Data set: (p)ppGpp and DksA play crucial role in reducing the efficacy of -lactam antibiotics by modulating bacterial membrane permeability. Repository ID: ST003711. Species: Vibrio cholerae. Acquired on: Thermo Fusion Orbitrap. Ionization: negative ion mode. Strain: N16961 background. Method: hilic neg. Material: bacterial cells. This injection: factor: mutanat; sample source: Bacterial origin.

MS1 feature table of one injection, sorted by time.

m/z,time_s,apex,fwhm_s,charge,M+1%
343.0000,35,5.4e3,34,-,-
420.9653,37,4.9e3,16,-,-
264.8379,39,4.9e3,16,-,-
158.9117,40,8.0e3,46,-,-
108.0215,40,7.9e3,34,-,-
155.9110,40,5.2e3,27,-,-
713.4567,42,5.4e3,35,-,-
95.0249,42,4.9e3,39,-,-
127.0763,44,5.4e3,19,-,-
102.0640,44,5.2e3,48,-,-
169.8771,46,6.4e3,12,-,-
394.8595,46,6.0e3,16,-,-
282.0700,47,4.3e4,5,-,-
283.0685,47,2.6e4,7,-,-
298.1013,49,1.5e4,7,-,-
115.9205,49,1.2e4,12,-,-
143.9154,49,1.2e4,11,-,-
160.9113,49,9.0e3,44,-,-
321.2109,53,4.9e4,7,-,-
105.9603,53,4.3e4,5,-,-
341.1794,53,3.7e4,9,1,16
257.8193,53,3.3e4,9,-,-
489.2776,53,3.3e4,5,-,-
391.1563,53,3.2e4,7,-,-
367.1120,53,2.9e4,5,-,-
255.8222,53,2.8e4,14,-,-
341.0778,53,2.7e4,7,-,-
377.1406,53,1.7e4,7,-,-
381.2465,53,1.7e4,7,-,-
433.2149,53,1.3e4,5,-,-
487.0654,53,1.2e4,9,-,-
259.8165,53,1.1e4,9,-,-
413.0135,53,9.8e3,5,-,-
415.0106,53,9.2e3,7,-,-
258.0359,53,6.5e3,7,-,-
363.1249,54,5.5e4,9,-,-
665.3917,54,5.3e4,5,-,-
425.2579,54,4.4e4,9,-,-
349.1092,54,4.1e4,9,-,-
153.8685,54,3.2e4,7,-,-
401.1141,54,3.1e4,9,-,-
367.2311,54,2.4e4,7,-,-
415.1297,54,2.4e4,9,-,-
155.8655,54,2.1e4,9,-,-
653.3018,54,1.8e4,9,-,-
325.1308,54,1.3e4,5,-,-
325.1132,54,1.2e4,7,-,-
471.2673,54,9.7e3,7,-,-
313.1481,54,9.1e3,9,-,-
311.1023,54,8.4e3,7,-,-
395.1300,56,5.4e4,7,-,-
385.1013,56,4.7e4,11,1,14
441.2528,56,3.5e4,7,-,-
407.1875,56,2.0e4,7,-,-
249.1497,56,1.8e4,7,-,-
469.2843,56,1.8e4,7,-,-
675.3166,56,1.6e4,7,-,-
393.1719,56,1.6e4,7,-,-
404.2193,56,1.1e4,7,-,-
381.1143,56,1.0e4,7,-,-
507.1225,56,8.9e3,7,-,-
346.9468,56,7.6e3,7,-,-
307.1589,58,5.0e4,7,-,-
321.1745,58,4.0e4,7,-,-
371.0857,58,1.7e4,7,-,-
748.1740,58,1.5e4,7,-,-
135.8946,58,1.2e4,11,-,-
459.0342,58,6.0e3,7,-,-
344.9490,58,5.8e3,7,-,-
250.1450,60,4.5e4,11,-,-
127.0035,62,2.5e4,11,-,-
327.2542,62,2.2e4,12,-,-
339.1944,63,5.1e4,5,-,-
388.2244,63,2.7e4,5,-,-
467.2441,63,2.6e4,21,-,-
221.1548,65,5.0e4,11,-,-
426.2165,65,4.4e4,7,-,-
287.2229,65,4.1e4,9,-,-
367.1894,65,3.4e4,5,-,-
283.2282,65,2.6e4,7,-,-
277.1654,65,2.1e4,12,-,-
110.8999,65,1.4e4,16,-,-
132.9001,65,1.0e4,16,-,-
333.2285,67,4.6e4,7,-,-
575.2864,67,3.7e4,7,-,-
185.1547,67,3.1e4,12,-,-
195.1390,67,2.6e4,7,-,-
93.0344,67,1.4e4,16,-,-
395.2438,69,4.1e4,11,-,-
329.1527,69,3.8e4,7,-,-
313.2386,69,3.4e4,16,-,-
529.2445,69,3.0e4,7,-,-
311.2230,69,2.2e4,14,-,-
255.1967,69,2.2e4,11,-,-
193.0869,69,2.1e4,5,-,-
225.1497,70,4.7e4,7,-,-
110.9578,70,4.3e4,7,-,-
158.0610,70,4.0e4,18,-,-
166.0403,70,3.7e4,11,-,-
728.2160,70,2.5e4,5,-,-
126.0171,70,2.4e4,11,-,-
149.0094,70,2.3e4,9,-,-
227.1649,70,1.8e4,14,-,-
283.1918,70,1.5e4,7,-,-
149.0242,70,8.6e3,7,-,-
209.1547,72,5.4e4,9,-,-
137.9178,72,3.5e4,7,-,-
135.8947,72,2.7e4,7,-,-
315.2542,72,1.7e4,7,-,-
177.0920,72,1.4e4,23,-,-
545.2394,72,1.4e4,7,-,-
150.0018,72,1.3e4,48,-,-
315.1451,72,1.2e4,11,-,-
359.1713,72,8.8e3,9,-,-
108.0215,72,6.9e3,35,-,-
153.8685,74,4.7e4,7,-,-
119.9468,74,4.4e4,7,-,-
369.2202,74,3.9e4,7,-,-
146.0246,74,3.6e4,7,-,-
155.0713,74,2.9e4,9,-,-
285.2073,74,2.9e4,11,-,-
113.0606,74,2.5e4,9,-,-
317.1608,74,2.4e4,9,-,-
185.0819,74,2.3e4,11,-,-
99.0450,74,1.5e4,18,-,-
139.0035,74,1.0e4,11,-,-
373.1871,74,9.8e3,11,-,-
299.1501,74,8.0e3,11,-,-
169.8771,74,6.8e3,28,-,-
115.0035,76,5.2e4,11,-,-
164.0352,76,2.4e4,11,-,-
199.1340,76,2.0e4,11,-,-
241.1447,76,1.3e4,7,-,-
71.0137,76,1.3e4,32,-,-
289.1659,76,1.2e4,7,-,-
167.8775,76,6.3e3,21,-,-
99.0086,78,3.4e4,7,-,-
329.2335,78,3.2e4,7,-,-
177.0556,78,3.0e4,5,-,-
185.1183,78,2.7e4,9,-,-
185.0091,78,2.4e4,12,-,-
187.0975,78,2.1e4,9,-,-
257.1761,78,1.6e4,9,-,-
812.4864,78,1.5e4,9,-,-
257.1397,78,1.5e4,9,-,-
327.2179,78,1.3e4,11,-,-
201.1133,78,1.3e4,11,-,-
227.1290,78,1.2e4,12,-,-
329.1608,78,1.1e4,9,-,-
331.1765,78,1.0e4,11,-,-
259.1189,78,8.5e3,7,-,-
371.2077,78,8.2e3,9,-,-
299.1866,78,8.1e3,11,-,-
303.1450,78,8.0e3,7,-,-
345.1920,78,7.8e3,7,-,-
303.1815,78,7.3e3,9,-,-
88.0402,78,5.6e3,20,-,-
409.2363,79,5.2e4,7,1,22
157.0869,79,4.7e4,11,-,-
362.2469,79,4.5e4,5,-,-
548.2400,79,4.5e4,7,-,-
167.0359,79,4.3e4,14,-,-
159.1025,79,4.1e4,7,-,-
343.1400,79,3.9e4,5,-,-
407.2207,79,3.8e4,7,-,-
524.1956,79,3.7e4,7,-,-
371.1210,79,3.5e4,7,-,-
435.2520,79,3.2e4,7,-,-
145.0869,79,3.1e4,7,-,-
313.1293,79,2.5e4,5,-,-
179.0350,79,2.1e4,7,-,-
526.2110,79,1.9e4,7,-,-
228.9991,79,1.9e4,12,-,-
173.1182,79,1.8e4,9,-,-
259.1553,79,1.7e4,7,-,-
243.1239,79,1.7e4,9,-,-
261.1345,79,1.6e4,7,-,-
199.0976,79,1.5e4,11,-,-
271.1666,79,1.5e4,5,-,-
315.1815,79,1.5e4,9,-,-
246.0257,79,1.5e4,9,-,-
190.0179,79,1.4e4,5,-,-
123.0450,79,1.4e4,9,-,-
127.0763,79,1.3e4,16,-,-
273.1346,79,1.2e4,7,-,-
343.2127,79,1.1e4,11,-,-
287.1501,79,1.1e4,9,-,-
217.1082,79,9.4e3,11,-,-
173.0819,79,7.5e3,12,-,-
114.0195,79,6.9e3,32,-,-
141.9967,79,6.9e3,27,-,-
757.4237,81,5.6e4,7,-,-
172.0978,81,5.6e4,5,-,-
313.1196,81,4.0e4,7,-,-
171.0298,81,3.6e4,7,-,-
364.2707,81,2.6e4,7,-,-
187.0248,81,2.4e4,9,-,-
224.1657,81,2.3e4,12,-,-
245.0603,81,1.9e4,5,-,-
157.0504,81,1.4e4,12,-,-
